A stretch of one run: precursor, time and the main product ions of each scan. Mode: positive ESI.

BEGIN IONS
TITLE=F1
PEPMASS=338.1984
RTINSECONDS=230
293.1722 100
334.8425 56
249.1418 53
153.0080 47
336.2356 44
138.0657 43
281.0797 33
294.1763 33
336.1436 33
END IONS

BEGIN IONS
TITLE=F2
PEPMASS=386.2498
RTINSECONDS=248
205.1326 100
178.1186 15
206.1348 14
149.0244 6
256.8334 6
196.1267 6
357.0750 5
223.1522 5
185.1102 4
223.0966 4
147.0823 4
183.1495 4
278.0435 4
205.0831 4
END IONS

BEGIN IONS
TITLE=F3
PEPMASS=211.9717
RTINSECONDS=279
133.0525 100
211.9727 23
132.9577 15
104.0503 14
173.9599 13
210.1832 11
134.0536 10
150.9698 10
132.0449 10
191.9736 9
114.9466 9
105.0550 7
210.1511 7
165.0883 7
165.1233 5
139.0192 5
119.0184 5
131.0014 5
END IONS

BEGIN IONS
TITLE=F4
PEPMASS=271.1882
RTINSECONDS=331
271.1888 100
253.1382 9
262.1410 6
264.1485 4
224.1777 4
244.1429 4
249.1626 4
143.0817 4
227.1066 4
125.0943 3
269.1148 3
121.1005 3
160.0845 3
209.1548 3
253.9771 3
END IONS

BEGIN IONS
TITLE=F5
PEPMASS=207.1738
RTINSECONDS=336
126.0912 100
207.1728 83
192.1737 79
108.0817 76
205.1337 66
122.0949 56
137.0565 55
133.1007 51
138.0920 48
128.9938 41
194.1343 41
187.1537 39
121.0857 36
178.1192 35
107.0822 34
136.1108 33
124.0811 31
163.9716 30
END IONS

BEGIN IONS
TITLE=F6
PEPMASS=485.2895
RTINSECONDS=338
412.2860 100
466.3170 89
430.2962 70
337.2561 50
413.2787 42
448.3030 36
470.2894 30
485.2894 29
319.2430 28
467.3231 26
227.1782 26
431.2989 18
209.1311 16
227.1415 16
414.2869 14
483.3472 13
158.0814 12
338.2575 12
END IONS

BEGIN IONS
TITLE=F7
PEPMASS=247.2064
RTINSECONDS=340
247.2063 100
173.1553 15
245.1168 10
136.0899 9
161.0966 8
152.0893 7
231.1785 7
73.9590 6
147.0803 6
117.0179 6
131.0855 6
137.0975 6
215.1381 6
245.2312 6
220.1745 5
135.0794 5
173.1272 5
193.1199 5
END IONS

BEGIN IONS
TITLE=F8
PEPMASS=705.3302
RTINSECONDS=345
483.2061 100
297.1037 35
279.0890 30
597.2256 25
261.0807 24
484.2130 24
653.2902 23
393.1152 20
163.1118 14
375.1065 12
541.1640 11
654.2987 9
523.1613 9
298.1026 9
505.1467 9
463.1336 8
315.1129 7
691.3406 7
END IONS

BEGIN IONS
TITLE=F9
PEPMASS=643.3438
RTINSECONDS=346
333.1688 100
334.1712 31
337.1052 27
335.1801 19
206.1386 4
296.3052 4
163.1156 4
207.0992 4
338.1041 3
311.1902 3
278.1100 3
419.2117 3
336.1885 3
641.3118 2
END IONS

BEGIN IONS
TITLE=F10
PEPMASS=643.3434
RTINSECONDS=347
333.1684 100
334.1717 30
337.1027 14
335.1794 8
277.1090 5
384.1389 5
232.7628 5
338.1013 5
337.2925 5
252.2422 4
237.1161 4
331.1711 4
349.1707 3
351.2060 3
315.1104 3
331.1476 3
336.1769 3
255.1242 3
END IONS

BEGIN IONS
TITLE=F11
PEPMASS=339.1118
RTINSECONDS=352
337.1055 100
337.2000 16
339.1141 12
208.2340 9
319.1637 8
228.1718 7
249.0775 7
293.1778 6
245.1242 5
184.0748 5
END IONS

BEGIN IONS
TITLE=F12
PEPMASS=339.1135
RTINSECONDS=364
337.1061 100
337.1987 16
336.1886 6
339.1163 4
326.1543 4
180.8503 4
169.0280 4
114.0295 4
221.1164 4
323.1911 3
294.1717 3
149.0263 3
293.1854 3
END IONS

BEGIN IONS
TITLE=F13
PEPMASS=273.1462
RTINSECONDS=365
271.1878 100
251.1125 12
229.1010 10
84.8977 9
175.1110 9
109.1045 8
147.1229 8
107.0753 8
146.1025 6
179.1147 6
257.1007 6
255.1685 5
END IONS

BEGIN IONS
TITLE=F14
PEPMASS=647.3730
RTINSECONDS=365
335.1844 100
333.1682 92
337.1055 59
334.1709 30
336.1874 30
338.1096 24
337.1837 8
371.1584 5
297.0991 5
631.3318 5
295.1992 5
339.1088 5
206.1389 4
149.0609 4
191.0713 4
429.1431 4
319.1814 4
355.1672 4
END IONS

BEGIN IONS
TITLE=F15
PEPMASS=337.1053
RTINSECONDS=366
337.1058 100
335.1830 49
293.1802 6
335.2907 5
177.0513 4
220.1109 4
317.1691 3
199.1351 3
278.1442 3
131.0893 3
197.1000 3
177.1307 3
313.1036 3
137.0858 3
151.0786 3
277.1319 3
161.0919 2
209.0460 2
END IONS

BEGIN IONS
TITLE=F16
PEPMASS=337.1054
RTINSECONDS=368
337.1067 100
335.1845 30
335.2969 7
335.2570 5
293.1693 4
293.0910 3
334.3997 2
335.1277 2
121.0967 2
314.1775 2
279.0884 2
318.1745 2
END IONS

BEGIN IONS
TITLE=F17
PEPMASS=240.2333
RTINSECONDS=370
238.2164 100
184.0738 39
126.0909 15
136.1110 13
209.0572 13
153.0688 10
165.0562 10
127.1070 10
236.1337 10
193.1236 9
162.1443 9
225.1345 9
100.9385 9
124.0732 9
220.1522 9
206.1894 8
198.1763 8
149.1263 8
END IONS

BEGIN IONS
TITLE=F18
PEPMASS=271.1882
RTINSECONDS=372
271.1873 100
181.0858 11
269.2034 10
240.2374 8
269.1494 8
135.1256 8
155.1161 8
253.1464 8
144.1199 7
149.1375 7
233.1586 7
255.2037 6
182.1649 6
210.1563 6
251.2321 5
105.0668 5
254.2250 5
END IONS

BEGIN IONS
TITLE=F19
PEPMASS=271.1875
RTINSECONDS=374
271.1898 100
269.1583 12
231.1379 11
251.1987 10
121.0983 10
172.1766 10
269.1899 8
209.1901 8
230.1517 8
234.8886 8
135.1392 7
241.1289 7
199.1038 6
269.2252 6
159.1140 6
215.0052 6
225.0519 6
108.0893 5
END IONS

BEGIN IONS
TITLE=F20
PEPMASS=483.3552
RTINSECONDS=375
184.0738 100
483.3571 29
173.0775 15
337.1038 9
185.0793 9
317.1712 9
124.9990 9
333.1665 8
271.1307 7
434.6898 7
472.4975 7
355.1529 6
141.0515 6
259.1555 6
367.1391 6
333.0967 5
186.0785 5
363.1635 5
END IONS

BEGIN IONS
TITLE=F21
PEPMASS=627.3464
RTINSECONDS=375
333.1693 100
334.1707 20
317.1779 13
335.1759 10
337.1055 10
317.1381 8
319.1537 5
317.2146 5
277.1047 5
318.3087 4
355.1479 4
319.1850 4
299.1057 4
470.7483 3
297.1906 3
315.1532 3
316.2917 3
321.1553 3
END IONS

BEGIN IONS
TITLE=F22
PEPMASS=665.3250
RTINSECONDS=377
355.1488 100
356.1502 40
333.1709 29
299.0888 24
665.3218 18
300.0909 18
199.0710 16
645.3247 16
334.1673 15
373.1559 11
358.1698 10
297.0897 9
371.1649 9
337.1403 9
353.0836 9
349.1420 9
295.1868 8
352.2209 8
END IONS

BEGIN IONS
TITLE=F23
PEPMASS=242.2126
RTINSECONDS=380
184.0739 100
242.2105 30
113.0519 29
125.0012 15
185.0751 15
137.1347 11
166.0600 11
161.1051 10
223.1741 10
195.1225 9
99.9817 8
240.2226 8
199.1294 8
233.1792 8
158.1518 7
153.1317 7
156.9762 7
109.0971 6
END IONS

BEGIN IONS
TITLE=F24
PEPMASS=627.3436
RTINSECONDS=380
333.1685 100
334.1734 24
337.1062 14
337.1609 10
338.0957 9
318.1714 9
317.1706 8
336.1857 8
367.1427 7
449.2135 6
167.1109 6
154.1565 6
359.2693 6
315.2013 5
464.2034 5
311.1821 5
335.1830 4
589.1896 4
END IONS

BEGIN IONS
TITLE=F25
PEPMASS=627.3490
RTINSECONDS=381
333.1685 100
334.1723 48
337.1024 40
315.1568 15
335.1710 13
317.1728 12
338.1086 12
316.1702 11
335.2132 11
321.1982 9
319.2327 9
152.0565 8
331.1261 8
226.8895 8
373.1971 8
309.1317 7
475.7795 7
625.3047 7
END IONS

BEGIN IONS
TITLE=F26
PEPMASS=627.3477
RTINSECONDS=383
333.1645 100
337.1045 93
334.1686 47
338.1090 24
315.1575 22
335.1801 21
317.1751 11
625.2863 11
319.2280 10
153.8380 9
497.2062 9
331.1135 7
365.1422 6
339.1103 6
314.1710 6
318.1680 6
349.1371 6
399.2236 6
END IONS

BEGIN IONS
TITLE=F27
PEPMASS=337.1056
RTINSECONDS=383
337.1049 100
335.1817 10
335.2920 5
335.2205 5
293.1766 3
335.1307 3
181.0508 3
60.0070 2
294.3329 2
249.1536 2
294.0976 2
318.2860 2
317.1592 2
147.0790 2
271.1902 2
284.1316 2
142.0835 2
167.1021 2
END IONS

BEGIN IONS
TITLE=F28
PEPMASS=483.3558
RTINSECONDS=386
184.0751 100
483.3574 26
185.0770 11
124.9998 10
186.0760 3
337.0961 3
333.1625 3
198.9893 2
469.2480 2
261.1480 2
287.2087 2
348.2390 2
END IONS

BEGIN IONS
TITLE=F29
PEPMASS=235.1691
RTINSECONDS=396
235.1689 100
124.0756 25
133.1007 25
179.1087 22
191.9683 22
217.1584 21
122.0973 20
108.0797 19
220.2073 19
233.1569 19
184.0724 18
107.0887 16
233.1176 16
149.1366 15
122.0700 14
123.0839 14
140.0707 14
49.0654 14
END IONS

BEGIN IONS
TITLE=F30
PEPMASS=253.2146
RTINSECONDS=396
184.0745 100
251.1306 26
124.9995 18
237.1862 11
141.0493 9
185.0800 8
253.2176 7
165.1264 7
113.0526 7
235.1725 7
237.1126 6
136.0446 6
251.2020 6
109.0643 5
223.1310 5
233.1865 5
234.1118 5
121.0996 4
END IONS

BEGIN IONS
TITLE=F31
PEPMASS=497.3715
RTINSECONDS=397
184.0734 100
497.3702 20
388.1481 9
361.8709 8
490.7572 8
120.0905 8
239.2456 8
223.1929 8
238.0228 8
136.0770 7
125.0013 7
317.1766 7
494.2969 6
421.0679 5
185.0783 5
277.1209 5
261.1040 5
END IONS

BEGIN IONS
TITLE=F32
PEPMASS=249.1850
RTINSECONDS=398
184.0733 100
249.1833 61
124.9974 26
113.0525 16
247.2031 15
159.1163 14
109.1050 13
247.1390 13
184.9711 11
207.1031 11
174.0934 10
236.1766 9
185.0808 9
224.1987 9
161.0961 9
231.1835 9
192.1752 9
224.0550 9
END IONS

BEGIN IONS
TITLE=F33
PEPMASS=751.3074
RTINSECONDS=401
437.1932 100
438.1964 27
337.1049 18
439.2028 10
447.0540 4
219.1396 4
END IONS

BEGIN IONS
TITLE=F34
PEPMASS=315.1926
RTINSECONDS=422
149.0601 100
105.0346 28
189.1270 12
158.0026 11
150.0662 11
296.1906 11
263.2312 10
315.1928 9
273.1858 9
273.1427 8
221.1151 8
279.1464 8
226.0515 8
252.2673 8
130.0053 7
135.0789 7
151.0748 7
313.1375 6
END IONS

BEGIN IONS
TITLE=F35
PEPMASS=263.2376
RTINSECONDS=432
263.2371 100
261.1807 43
261.1288 40
234.2234 39
238.2163 34
123.0860 33
122.0987 33
184.0738 33
261.2178 30
94.0661 24
139.1119 23
62.0313 22
139.0603 22
199.0926 22
235.2022 22
124.0741 19
133.1066 18
232.2134 17
END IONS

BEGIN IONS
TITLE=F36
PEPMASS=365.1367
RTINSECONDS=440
365.1366 100
184.0735 9
343.1317 8
97.1045 6
145.0164 6
347.2183 6
147.0858 6
314.9912 6
241.1935 6
262.0126 6
241.0978 5
305.1593 5
363.2499 5
289.2214 5
235.1700 5
241.0684 5
163.1103 4
END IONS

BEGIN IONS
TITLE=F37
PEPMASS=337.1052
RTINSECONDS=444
337.1068 100
335.1773 13
335.1324 10
293.1701 8
222.1335 8
189.1241 7
335.2192 7
268.9797 6
161.0962 6
110.0593 6
233.1207 6
303.2717 5
149.0931 5
334.1608 5
299.1664 4
320.2602 4
108.0822 4
262.1494 4
END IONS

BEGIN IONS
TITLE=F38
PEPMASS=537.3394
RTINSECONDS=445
537.3395 100
374.2932 13
184.0725 12
281.2392 11
285.1458 10
534.3596 9
337.1068 9
315.1856 9
535.3441 8
375.2947 8
151.0779 7
199.1180 7
303.1591 7
424.2049 7
199.0943 6
475.2932 6
261.1126 5
132.0623 5
END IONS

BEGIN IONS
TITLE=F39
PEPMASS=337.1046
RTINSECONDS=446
337.1053 100
293.1705 7
335.1312 7
335.2259 5
266.1818 5
124.0743 4
317.1761 4
295.2198 3
319.2617 3
319.2315 3
END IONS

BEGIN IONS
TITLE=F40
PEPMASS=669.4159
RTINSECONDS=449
669.4200 100
235.1678 19
184.0747 13
667.4700 11
365.1457 10
453.3028 10
272.0250 9
428.3106 8
586.1500 8
147.8926 8
574.8275 8
391.2511 8
666.3749 7
667.4234 7
163.0760 7
407.1880 6
408.2831 6
667.3088 6
END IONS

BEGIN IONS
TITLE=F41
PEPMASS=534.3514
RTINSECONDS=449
301.1403 100
534.3553 90
235.1695 57
266.2466 50
532.3864 44
146.9822 34
515.3524 33
476.2715 33
267.2571 31
477.2380 29
374.2836 29
341.1539 27
262.1931 27
475.2805 26
275.1917 26
297.2028 25
524.6299 25
531.3705 24
END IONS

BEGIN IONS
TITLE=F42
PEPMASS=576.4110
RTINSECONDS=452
301.1406 100
299.1627 92
300.1652 28
576.4137 23
337.1021 19
559.3802 13
277.2166 11
302.1460 11
574.3444 10
245.0790 10
303.1936 10
149.0208 9
153.0987 9
121.1082 9
338.1214 9
248.1428 8
215.1522 8
271.1594 8
END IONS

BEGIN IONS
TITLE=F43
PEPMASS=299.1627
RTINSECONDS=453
299.1625 100
257.1541 4
282.2782 3
279.2271 2
224.1116 2
123.1190 2
217.2048 2
259.1737 2
194.1038 2
197.0604 2
295.0803 2
95.0869 2
229.0631 2
217.0847 2
287.1100 2
211.1258 2
257.2530 2
208.9742 2
END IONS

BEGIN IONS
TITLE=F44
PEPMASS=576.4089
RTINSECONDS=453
299.1618 100
576.4065 29
301.1406 29
300.1659 16
559.3763 13
302.1449 10
233.1862 8
337.1031 8
317.1725 8
473.7461 7
319.2181 7
447.2562 7
303.2008 6
156.0783 6
292.9082 6
311.9628 5
324.4033 5
325.1531 5
END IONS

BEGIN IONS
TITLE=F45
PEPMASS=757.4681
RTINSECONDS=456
757.4685 100
365.1274 12
481.2966 9
413.2791 8
522.8131 7
524.8341 7
743.2585 7
357.2056 7
521.7405 7
706.4144 7
755.4424 7
361.2415 6
339.2914 5
481.2280 5
184.0716 5
465.2721 5
337.1115 5
END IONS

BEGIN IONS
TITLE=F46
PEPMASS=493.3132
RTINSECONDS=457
184.0738 100
493.3133 68
104.1076 23
125.0002 12
313.2740 9
478.3268 9
301.1418 5
235.1729 4
325.2708 4
200.1011 4
402.7869 4
491.2633 4
163.0130 3
299.1622 3
379.2577 3
468.2646 3
283.2344 3
479.3430 3
END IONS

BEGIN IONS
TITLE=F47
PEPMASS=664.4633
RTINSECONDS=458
664.4579 100
233.1902 28
647.4324 20
365.1370 15
337.0984 14
333.1675 14
277.2160 13
403.7706 13
267.2451 12
661.4391 12
352.2128 12
238.1326 11
648.4297 11
512.8027 11
527.3886 11
443.0753 10
535.3195 10
165.1127 10
END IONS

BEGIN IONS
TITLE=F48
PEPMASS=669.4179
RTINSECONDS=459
669.4178 100
365.1333 4
366.1534 4
184.0712 4
337.1059 3
666.4572 3
437.2216 3
667.4706 3
361.2331 3
535.7200 3
348.1155 3
123.0793 3
261.1536 3
353.1935 2
351.2042 2
667.3817 2
375.2297 2
419.2156 2
END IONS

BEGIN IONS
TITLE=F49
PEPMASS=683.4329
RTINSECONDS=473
683.4277 100
527.3499 12
681.3853 8
184.0760 8
679.4709 7
681.4787 6
319.2271 6
335.1206 6
504.3851 6
359.1672 6
451.2810 6
529.8312 6
397.0815 6
372.2844 6
105.1076 5
680.4615 5
421.2329 5
265.1174 5
END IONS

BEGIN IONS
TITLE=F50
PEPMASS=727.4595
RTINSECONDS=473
727.4560 100
184.0725 17
104.1050 11
337.1351 10
725.4282 9
419.1955 8
724.5018 8
414.2830 8
341.0647 7
530.3560 7
223.0979 7
475.1461 7
576.8940 7
604.3891 7
616.4222 7
335.1866 6
447.2232 5
454.3445 5
END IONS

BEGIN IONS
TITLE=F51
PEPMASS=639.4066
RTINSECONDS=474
639.4035 100
365.1361 21
184.0723 10
359.2170 9
301.1464 9
636.4377 8
365.1949 8
366.1461 7
219.1353 7
361.1904 6
465.7986 6
386.7156 5
472.7261 5
311.1815 5
489.3003 5
325.1854 5
378.2716 5
307.1348 5
END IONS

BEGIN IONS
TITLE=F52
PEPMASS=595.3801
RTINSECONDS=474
595.3837 100
184.0756 15
301.1393 14
333.1675 8
317.2080 8
319.2317 8
317.2506 8
592.3914 7
593.3604 7
560.8005 6
124.9999 6
380.1925 6
317.2866 5
320.2295 5
561.3328 5
458.4239 5
329.2433 5
348.6878 5
END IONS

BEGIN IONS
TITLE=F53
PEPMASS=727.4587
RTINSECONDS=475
727.4583 100
184.0753 12
419.1781 9
301.1453 8
337.0988 7
454.3257 7
370.1197 5
530.3635 5
408.0628 5
217.0529 5
328.2085 5
445.2641 5
333.1583 4
497.3042 4
449.2002 4
168.0751 3
449.3093 3
531.3557 3
END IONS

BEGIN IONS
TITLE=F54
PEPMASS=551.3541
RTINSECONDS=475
551.3552 100
301.1429 23
184.0724 14
412.7339 13
277.2098 10
461.2374 10
465.2423 10
302.1487 10
305.1444 9
150.1213 8
548.3806 8
438.2585 8
163.0293 7
275.1974 7
339.1873 7
549.3795 7
287.1501 6
303.1378 6
END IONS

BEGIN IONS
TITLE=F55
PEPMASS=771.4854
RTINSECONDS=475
771.4865 100
184.0773 13
498.3034 10
160.9991 9
229.2051 8
148.0814 8
181.0429 8
236.1000 8
353.3080 8
126.8388 7
565.3073 7
592.2522 7
768.5795 7
767.5379 6
331.1857 5
508.3789 5
685.3708 5
104.1068 5
END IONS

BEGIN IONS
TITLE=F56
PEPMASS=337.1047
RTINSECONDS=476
337.1044 100
335.2060 19
335.1274 16
335.2535 16
319.2625 10
172.1345 9
308.7189 9
152.0793 9
264.2030 9
318.2226 8
203.1118 7
133.0687 6
277.2207 6
293.1745 6
153.0970 6
271.1767 6
291.2345 6
END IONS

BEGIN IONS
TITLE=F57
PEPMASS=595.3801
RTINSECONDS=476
595.3810 100
301.1424 26
184.0737 24
319.2194 7
286.0599 6
320.2551 6
530.3378 6
259.1202 6
317.1162 5
592.3432 5
315.1942 5
505.8062 5
387.2825 5
267.9369 5
509.2770 5
261.0381 4
316.2386 4
377.7685 4
END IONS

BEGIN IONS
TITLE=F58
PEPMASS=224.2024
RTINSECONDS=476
224.2032 100
222.1931 17
150.1262 13
124.0920 13
140.1099 12
149.0209 12
138.0928 12
151.1121 9
191.1789 9
178.1613 9
168.1362 8
154.1236 8
173.0646 8
164.1402 7
179.1821 7
206.1919 7
139.1081 7
167.1365 6
END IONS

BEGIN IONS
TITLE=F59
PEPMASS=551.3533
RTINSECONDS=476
551.3549 100
301.1402 18
412.7372 8
185.0741 7
549.3925 7
549.3105 6
303.1451 6
302.1421 5
271.1803 5
273.1821 5
287.1378 5
264.0724 5
313.0319 5
343.2255 5
465.2433 5
213.9812 5
541.3741 5
184.0698 4
END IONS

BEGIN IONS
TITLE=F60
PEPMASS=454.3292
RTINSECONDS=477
454.3289 100
411.2833 60
412.2895 32
436.3177 29
313.3015 17
314.3155 13
393.2748 11
247.1604 10
281.1530 10
301.1356 10
383.2282 10
245.1514 9
337.2624 8
231.1764 7
124.0099 7
194.0998 7
410.1175 7
175.1428 7
END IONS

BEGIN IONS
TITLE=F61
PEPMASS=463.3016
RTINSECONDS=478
463.3012 100
132.0661 16
209.1871 16
423.2917 12
461.3312 8
377.1924 7
359.7662 7
386.7344 7
155.0117 7
303.1390 7
448.3192 7
231.1705 7
323.1759 7
131.0662 6
230.1400 6
461.2757 6
449.3110 5
171.0677 5
END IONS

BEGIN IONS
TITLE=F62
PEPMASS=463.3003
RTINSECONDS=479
463.2996 100
132.0673 12
209.1917 11
229.0301 7
210.1859 6
423.2931 6
448.3200 6
355.2914 6
387.2589 6
413.2369 5
151.1144 5
363.7381 5
389.2405 5
231.1734 5
277.1790 5
142.0818 5
447.1245 5
123.0639 5
END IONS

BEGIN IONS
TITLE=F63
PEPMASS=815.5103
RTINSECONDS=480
815.5111 100
184.0732 13
185.0763 8
476.3076 5
512.2272 5
363.2379 4
301.1470 4
812.5469 4
493.8393 4
439.2390 3
413.1996 3
397.1982 3
465.2992 3
498.3259 3
518.3494 3
END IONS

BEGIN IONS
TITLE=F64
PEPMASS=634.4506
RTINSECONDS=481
634.4492 100
184.0737 69
247.2095 32
337.1078 26
631.4332 26
283.2229 23
357.1949 18
617.4345 18
411.8074 16
365.1375 16
373.2393 16
498.8662 16
416.2993 16
627.3430 16
216.0343 15
358.2316 15
608.4196 15
367.1395 15
END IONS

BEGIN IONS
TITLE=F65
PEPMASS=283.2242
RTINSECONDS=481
283.2253 100
263.2399 12
151.0302 11
165.1682 11
263.1965 10
281.2716 9
281.2075 9
248.2216 8
265.2474 8
249.2607 8
168.0779 7
190.0862 7
281.1496 7
160.0542 7
97.1010 7
134.0984 7
186.0463 7
245.1140 7
END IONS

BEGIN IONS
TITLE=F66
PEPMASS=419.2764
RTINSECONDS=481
419.2763 100
209.1913 84
210.1937 29
175.1211 10
417.2974 8
142.0612 8
209.1565 7
403.3164 7
227.1996 6
171.0578 6
402.2983 6
280.1908 5
251.0944 5
113.1043 5
401.2156 5
210.1478 5
303.1431 5
401.3072 4
END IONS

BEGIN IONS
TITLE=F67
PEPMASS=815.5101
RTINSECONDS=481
815.5095 100
184.0757 9
813.4438 6
195.0975 5
590.3179 5
101.0544 5
505.2747 5
680.3427 5
417.2019 4
459.2823 4
520.2965 4
811.5616 4
END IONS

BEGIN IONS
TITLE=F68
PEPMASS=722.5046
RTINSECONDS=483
722.5054 100
184.0776 32
177.1123 24
248.2186 23
375.2591 23
617.4407 19
343.1819 19
719.4529 18
705.4730 17
137.0719 16
337.0999 15
303.9022 15
121.0683 15
233.1575 15
507.0737 15
706.4664 15
702.4628 15
133.0900 14
END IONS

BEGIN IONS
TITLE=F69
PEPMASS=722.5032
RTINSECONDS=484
722.5082 100
247.2079 38
165.0924 38
184.0747 36
572.8939 25
401.3098 25
518.3133 24
570.3690 24
365.1383 21
291.2282 21
375.2476 19
341.2160 19
439.2352 19
439.3044 16
END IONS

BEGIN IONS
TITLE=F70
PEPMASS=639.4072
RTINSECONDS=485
639.4091 100
553.3040 2
337.0993 2
164.1103 2
636.4621 1
184.0759 1
333.1660 1
214.1251 1
554.2937 1
317.9919 1
637.4253 1
459.2930 1
199.0199 1
520.3525 1
178.8979 1
567.3116 1
238.2448 1
515.2386 1
END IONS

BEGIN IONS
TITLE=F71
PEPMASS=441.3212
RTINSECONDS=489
231.1719 100
315.1801 25
316.1823 19
223.2085 17
249.1797 15
232.1737 13
209.1888 10
121.0640 9
291.2376 9
227.1324 8
237.1837 7
441.3181 7
133.0882 7
245.1863 7
439.2740 7
221.1910 6
292.2356 6
426.2572 6
END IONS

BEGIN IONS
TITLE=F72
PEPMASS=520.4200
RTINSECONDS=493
520.4228 100
184.0748 43
223.2045 25
301.1415 22
518.3619 19
171.0561 19
517.3727 18
309.2758 17
104.1087 16
121.1018 14
459.2916 11
293.1733 10
295.1803 9
478.8209 9
263.1376 9
460.2890 9
210.1844 8
376.7954 8
END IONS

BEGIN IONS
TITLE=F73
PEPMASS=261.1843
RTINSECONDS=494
261.1865 100
147.1171 13
259.1699 13
149.0581 12
145.1015 11
206.1214 10
159.1168 10
109.0994 9
131.0959 8
246.0764 8
195.0206 8
245.2251 8
245.1889 7
135.0839 7
219.1356 7
235.2087 7
259.2076 7
161.1320 7
END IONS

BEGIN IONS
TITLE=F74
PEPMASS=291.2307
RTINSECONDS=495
291.2270 100
289.2131 74
289.1823 53
121.1016 52
231.1703 52
221.1149 43
126.0943 41
276.2660 40
289.1507 39
121.0710 36
135.1158 33
249.1766 33
233.1921 30
203.1058 30
262.2619 27
247.2184 24
273.7026 24
136.1106 23
END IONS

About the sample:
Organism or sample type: Tunicata
Mass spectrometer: Bruker Maxis qTOF
Study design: Extracts of South African tunicates were profiled by LC-MS/MS for molecular networking. The runs are individual collected specimens with no designed comparison.
Preparation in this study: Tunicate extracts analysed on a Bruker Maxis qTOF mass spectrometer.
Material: tunicate extract
Method: Bruker Maxis qTOF
Setting: South Africa marine collection
Study: South African Tunicate Collection
